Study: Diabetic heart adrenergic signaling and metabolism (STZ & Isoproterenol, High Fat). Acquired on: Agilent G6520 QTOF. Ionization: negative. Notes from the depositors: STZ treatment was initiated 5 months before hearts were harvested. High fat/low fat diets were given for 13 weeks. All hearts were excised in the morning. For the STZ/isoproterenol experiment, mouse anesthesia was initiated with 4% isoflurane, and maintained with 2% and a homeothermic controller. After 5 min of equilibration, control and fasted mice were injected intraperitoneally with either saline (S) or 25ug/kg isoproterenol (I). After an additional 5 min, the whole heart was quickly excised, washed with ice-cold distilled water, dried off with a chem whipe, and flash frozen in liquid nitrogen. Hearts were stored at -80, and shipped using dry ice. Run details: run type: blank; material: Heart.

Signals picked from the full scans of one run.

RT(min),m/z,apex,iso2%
7.41,1027.778,1.5e3,-
7.41,606.901,1.5e3,-
7.41,635.896,1.5e3,-
7.42,722.855,2.4e3,-
7.42,846.829,2.1e3,-
7.42,822.846,2.0e3,-
7.42,828.814,2.0e3,-
7.42,753.847,1.8e3,-
7.42,823.833,1.7e3,-
7.42,857.819,1.6e3,-
7.42,1058.731,1.6e3,-
7.42,669.866,1.5e3,-
7.42,1046.712,1.5e3,-
7.44,715.003,4.4e3,-
7.44,834.804,2.7e3,-
7.44,610.904,2.1e3,-
7.44,688.877,2.1e3,-
7.44,856.839,2.0e3,-
7.44,904.816,1.9e3,-
7.44,741.869,1.8e3,-
7.44,763.478,1.8e3,-
7.44,992.760,1.8e3,-
7.44,1138.760,1.7e3,-
7.44,918.786,1.6e3,-
7.44,939.781,1.6e3,-
7.44,770.844,1.6e3,-
7.44,864.811,1.5e3,-
7.46,980.767,2.2e3,-
7.46,938.800,1.8e3,-
7.46,858.771,1.6e3,-
7.46,897.808,1.5e3,-
7.47,657.942,3.1e3,-
7.47,898.771,2.0e3,-
7.47,712.869,1.9e3,-
7.47,812.830,1.9e3,-
7.47,676.864,1.7e3,-
7.47,1000.746,1.6e3,-
7.47,1046.692,1.5e3,-
7.47,1057.733,1.5e3,-
7.49,1032.799,2.9e3,-
7.49,811.833,1.8e3,-
7.49,1072.802,1.7e3,-
7.49,724.854,1.6e3,-
7.49,644.874,1.5e3,-
7.51,200.043,5.3e3,-
7.51,820.903,4.9e3,-
7.51,966.865,2.5e3,-
7.51,697.923,2.4e3,-
7.51,910.791,2.1e3,-
7.51,991.842,1.9e3,-
7.51,986.774,1.7e3,-
7.51,664.865,1.6e3,-
7.51,975.768,1.5e3,-
7.52,446.960,2.9e3,-
7.52,698.871,2.7e3,-
7.52,803.871,2.3e3,-
7.52,668.881,2.1e3,-
7.52,878.855,2.1e3,-
7.52,1010.770,1.8e3,-
7.52,1016.737,1.7e3,-
7.52,1116.689,1.6e3,-
7.52,1028.715,1.6e3,-
7.52,830.810,1.5e3,-
7.54,932.819,2.8e3,-
7.54,710.831,2.5e3,-
7.54,874.801,2.3e3,-
7.54,739.904,2.0e3,-
7.54,756.857,1.9e3,-
7.54,640.866,1.9e3,-
7.54,772.871,1.8e3,-
7.54,586.907,1.7e3,-
7.54,1114.746,1.7e3,-
7.54,840.798,1.6e3,-
7.54,1045.728,1.5e3,-
7.56,844.893,6.1e3,-
7.56,908.857,3.7e3,-
7.56,754.885,3.1e3,-
7.56,729.856,2.3e3,-
7.56,705.866,1.9e3,-
7.56,815.823,1.8e3,-
7.56,584.914,1.7e3,-
7.56,940.762,1.6e3,-
7.56,651.869,1.6e3,-
7.56,765.842,1.6e3,-
7.56,1086.686,1.6e3,-
7.56,758.832,1.5e3,-
7.56,491.988,1.5e3,-
7.57,974.799,3.0e3,-
7.57,648.875,2.7e3,-
7.57,798.856,2.4e3,-
7.57,774.846,2.3e3,-
7.57,886.811,2.2e3,-
7.57,682.838,2.2e3,-
7.57,791.841,1.9e3,-
7.57,750.853,1.8e3,-
7.57,830.559,1.8e3,-
7.57,944.793,1.8e3,-
7.57,635.885,1.6e3,-
7.59,884.891,4.3e3,-
7.59,892.825,3.2e3,-
7.59,633.988,2.7e3,-
7.59,780.848,2.5e3,-
7.59,828.802,2.0e3,-
7.59,729.849,1.8e3,-
7.59,664.853,1.5e3,-
7.61,792.816,2.4e3,-
7.61,697.912,2.3e3,-
7.61,932.809,2.2e3,-
7.61,1014.792,2.0e3,-
7.61,816.799,1.8e3,-
7.61,536.485,1.7e3,-
7.61,984.846,1.7e3,-
7.61,811.825,1.6e3,-
7.61,1162.698,1.6e3,-
7.61,644.862,1.5e3,-
7.61,1057.694,1.5e3,-
7.61,839.813,1.5e3,-
7.61,857.795,1.5e3,-
7.62,804.828,2.9e3,-
7.62,788.813,2.2e3,-
7.62,885.848,2.0e3,-
7.62,1010.745,1.7e3,-
7.62,864.793,1.7e3,-
7.62,903.809,1.4e3,-
7.64,596.503,3.1e3,-
7.64,827.848,2.1e3,-
7.64,968.751,2.1e3,-
7.64,734.831,1.9e3,-
7.64,1034.709,1.9e3,-
7.64,640.856,1.8e3,-
7.64,706.839,1.7e3,-
7.64,469.930,1.5e3,-
7.64,421.209,1.5e3,-
7.66,709.899,3.1e3,-
7.66,850.824,2.8e3,-
7.66,721.896,2.6e3,-
7.66,369.968,2.2e3,-
7.66,886.796,2.0e3,-
7.66,779.889,1.7e3,-
7.66,975.733,1.7e3,-
7.66,718.836,1.7e3,-
7.66,1074.704,1.6e3,-
7.66,296.913,1.6e3,-
7.66,1009.762,1.5e3,-
7.66,534.877,1.5e3,-
7.66,991.824,1.4e3,-
7.67,820.891,4.8e3,-
7.67,838.817,1.9e3,-
7.67,628.830,1.6e3,-
7.67,832.824,1.6e3,-
7.67,940.748,1.5e3,-
7.67,869.578,1.5e3,-
7.69,658.878,2.9e3,-
7.69,739.862,2.1e3,-
7.69,668.868,2.0e3,-
7.69,916.776,1.8e3,-
7.69,938.767,1.6e3,-
7.69,1000.738,1.4e3,-
7.70,778.911,4.1e3,-
7.70,796.871,2.9e3,-
7.70,928.784,2.0e3,-
7.70,998.743,1.8e3,-
7.70,894.749,1.6e3,-
7.72,575.964,3.8e3,-
7.72,774.838,2.2e3,-
7.72,690.959,2.2e3,-
7.72,599.919,2.2e3,-
7.72,990.813,2.0e3,-
7.72,746.818,1.9e3,-
7.74,802.893,5.1e3,-
7.74,902.866,2.8e3,-
7.74,730.842,2.6e3,-
7.74,750.832,2.1e3,-
7.74,910.775,1.8e3,-
7.74,758.817,1.5e3,-
7.75,176.001,3.1e3,-
7.75,592.913,3.1e3,-
7.75,768.827,2.6e3,-
7.75,868.576,2.4e3,-
7.75,845.841,1.8e3,-
7.75,1058.685,1.5e3,-
7.75,178.039,1.5e3,-
7.75,946.721,1.4e3,-
7.77,576.885,3.1e3,-
7.77,916.762,2.0e3,-
7.77,816.782,1.9e3,-
7.77,389.005,1.9e3,-
7.77,772.855,1.9e3,-
7.77,898.752,1.8e3,-
7.77,600.946,1.7e3,-
7.77,944.789,1.6e3,-
7.77,962.758,1.5e3,-
7.77,882.753,1.5e3,-
7.79,575.459,3.8e3,-
7.79,804.813,2.9e3,-
7.79,616.876,2.8e3,-
7.79,640.854,1.8e3,-
7.79,732.828,1.5e3,-
7.79,647.861,1.5e3,-
7.79,885.831,1.5e3,-
7.79,864.777,1.5e3,-
7.80,648.865,3.1e3,-
7.80,902.847,3.0e3,-
7.80,878.833,2.4e3,-
7.80,639.906,2.1e3,-
7.80,862.802,2.1e3,-
7.80,681.891,2.1e3,-
7.80,745.867,2.0e3,-
7.80,624.846,1.9e3,-
7.80,942.807,1.9e3,-
7.80,715.870,1.7e3,-
7.80,572.886,1.5e3,-
7.82,492.889,5.6e3,-
7.82,740.856,2.5e3,-
7.82,780.833,2.5e3,-
7.82,886.781,1.9e3,-
7.82,792.793,1.8e3,-
7.82,984.821,1.8e3,-
7.82,1112.952,1.5e3,-
7.82,1004.709,1.5e3,-
7.84,868.854,3.7e3,-
7.84,810.828,2.8e3,-
7.84,623.884,2.0e3,-
7.84,117.969,2.0e3,-
7.84,830.568,1.9e3,-
7.84,330.974,1.8e3,-
7.84,976.724,1.6e3,-
7.84,264.914,1.5e3,-
7.85,950.824,2.7e3,-
7.85,892.586,2.6e3,-
7.85,798.838,2.4e3,-
7.85,846.809,2.3e3,-
7.85,706.828,2.3e3,-
7.85,739.846,2.0e3,-
7.85,959.906,1.7e3,-
7.85,864.761,1.7e3,-
7.87,672.909,5.4e3,-
7.87,722.830,2.2e3,-
7.87,920.775,1.6e3,-
7.87,644.856,1.5e3,-
7.89,510.916,3.3e3,-
7.89,610.870,2.7e3,-
7.89,908.839,2.7e3,-
7.89,599.924,2.4e3,-
7.89,764.819,2.3e3,-
7.89,772.837,2.0e3,-
7.90,836.826,2.3e3,-
7.90,880.800,2.0e3,-
7.90,368.879,1.7e3,-
7.92,410.887,4.7e3,-
7.92,850.805,2.1e3,-
7.92,584.897,2.1e3,-
7.92,984.804,1.9e3,-
7.92,534.874,1.7e3,-
7.92,811.807,1.6e3,-
7.92,1022.669,1.6e3,-
7.94,950.804,2.2e3,-
7.94,838.802,2.0e3,-
7.94,697.909,1.9e3,-
7.95,754.874,3.0e3,-
7.95,592.892,2.9e3,-
7.95,892.799,2.2e3,-
7.95,804.824,2.1e3,-
7.95,640.846,1.7e3,-
7.95,974.753,1.7e3,-
7.95,763.866,1.7e3,-
7.95,894.729,1.6e3,-
7.95,794.796,1.6e3,-
7.95,509.921,1.5e3,-
7.97,696.938,5.9e3,-
7.97,778.896,3.9e3,-
7.97,868.835,3.1e3,-
7.97,818.553,2.7e3,-
7.97,1010.724,1.7e3,-
7.97,828.786,1.6e3,-
7.99,450.879,2.3e3,-
7.99,551.928,2.0e3,-
7.99,792.781,1.9e3,-
7.99,652.842,1.5e3,-
7.99,797.825,1.5e3,-
7.99,628.831,1.5e3,-
7.99,986.735,1.4e3,-
8.00,884.860,2.7e3,-
8.00,413.014,2.4e3,-
8.00,510.003,2.3e3,-
8.00,600.833,2.0e3,-
8.00,681.881,1.8e3,-
8.00,776.795,1.5e3,-
8.00,944.753,1.5e3,-
8.00,874.752,1.5e3,-
8.00,639.892,1.5e3,-
8.02,738.963,4.5e3,-
8.02,575.964,3.4e3,-
8.02,592.898,3.2e3,-
8.02,716.872,2.8e3,-
8.02,686.828,2.3e3,-
8.02,330.971,1.8e3,-
8.02,340.920,1.6e3,-
8.04,552.010,2.9e3,-
8.04,860.848,2.6e3,-
8.04,615.932,2.2e3,-
8.04,706.834,1.9e3,-
8.04,787.835,1.7e3,-
8.04,856.796,1.7e3,-
8.04,841.933,1.7e3,-
8.05,714.890,4.2e3,-
8.05,788.789,2.0e3,-
8.05,412.885,2.0e3,-
8.05,391.053,1.9e3,-
8.05,1008.799,1.6e3,-
8.05,715.853,1.6e3,-
8.05,588.811,1.5e3,-
8.07,710.806,1.8e3,-
8.09,696.932,5.3e3,-
8.09,198.963,5.0e3,-
8.09,714.897,4.3e3,-
8.09,822.815,2.5e3,-
8.09,247.977,2.2e3,-
8.09,812.803,2.0e3,-
8.09,624.833,2.0e3,-
8.09,576.951,1.9e3,-
8.09,495.031,1.8e3,-
8.09,600.975,1.7e3,-
8.09,821.814,1.7e3,-
8.10,552.924,4.1e3,-
8.10,528.958,2.9e3,-
8.10,728.828,2.4e3,-
8.10,810.809,2.2e3,-
8.10,908.818,1.9e3,-
8.10,732.828,1.7e3,-
8.10,758.812,1.6e3,-
8.10,991.843,1.5e3,-
8.12,796.857,2.8e3,-
8.12,902.822,2.3e3,-
8.12,451.965,2.0e3,-
8.12,309.055,2.0e3,-
8.12,369.225,1.5e3,-
8.12,746.798,1.5e3,-
8.14,492.889,4.9e3,-
8.14,692.854,2.6e3,-
8.14,331.035,2.5e3,-
8.14,616.865,2.3e3,-
8.14,904.777,1.9e3,-
8.14,635.185,1.9e3,-
8.14,893.590,1.7e3,-
8.14,591.905,1.5e3,-
8.15,610.853,2.6e3,-
8.15,413.031,2.5e3,-
8.15,586.834,1.8e3,-
8.15,504.839,1.6e3,-
8.15,184.088,1.5e3,-
8.17,249.033,3.8e3,-
8.17,568.870,2.3e3,-
8.17,494.886,2.3e3,-
8.17,774.823,2.0e3,-
8.17,470.999,2.0e3,-
8.17,856.778,1.7e3,-
8.19,662.865,3.0e3,-
8.19,772.822,2.1e3,-
8.19,615.926,2.0e3,-
8.19,870.744,1.7e3,-
8.19,330.975,1.6e3,-
8.19,542.824,1.6e3,-
8.19,952.704,1.5e3,-
8.19,920.739,1.4e3,-
8.20,738.870,4.6e3,-
8.20,778.856,3.3e3,-
8.20,798.826,2.2e3,-
8.20,494.962,1.9e3,-
8.20,681.886,1.6e3,-
8.20,343.982,1.5e3,-
8.22,181.957,3.9e3,-
8.24,716.859,2.7e3,-
8.24,682.831,2.5e3,-
8.24,728.815,2.1e3,-
8.24,283.251,1.4e3,-
8.24,644.832,1.4e3,-
8.25,720.888,3.6e3,-
8.25,328.887,3.1e3,-
8.25,715.005,2.8e3,-
8.25,692.837,2.5e3,-
8.25,756.815,2.2e3,-
8.25,983.959,1.8e3,-
8.25,850.754,1.5e3,-
8.27,484.956,6.3e3,-
8.27,656.879,6.0e3,-
8.27,552.916,4.2e3,-
8.27,566.952,2.7e3,-
8.27,650.851,2.4e3,-
8.27,756.826,2.3e3,-
8.27,826.840,2.2e3,-
8.27,772.835,2.1e3,-
8.27,868.590,1.9e3,-
8.27,264.915,1.7e3,-
8.27,666.824,1.7e3,-
8.27,834.768,1.6e3,-
8.27,666.915,1.5e3,-
8.27,910.719,1.5e3,-
8.29,446.960,3.6e3,-
8.29,282.961,3.1e3,-
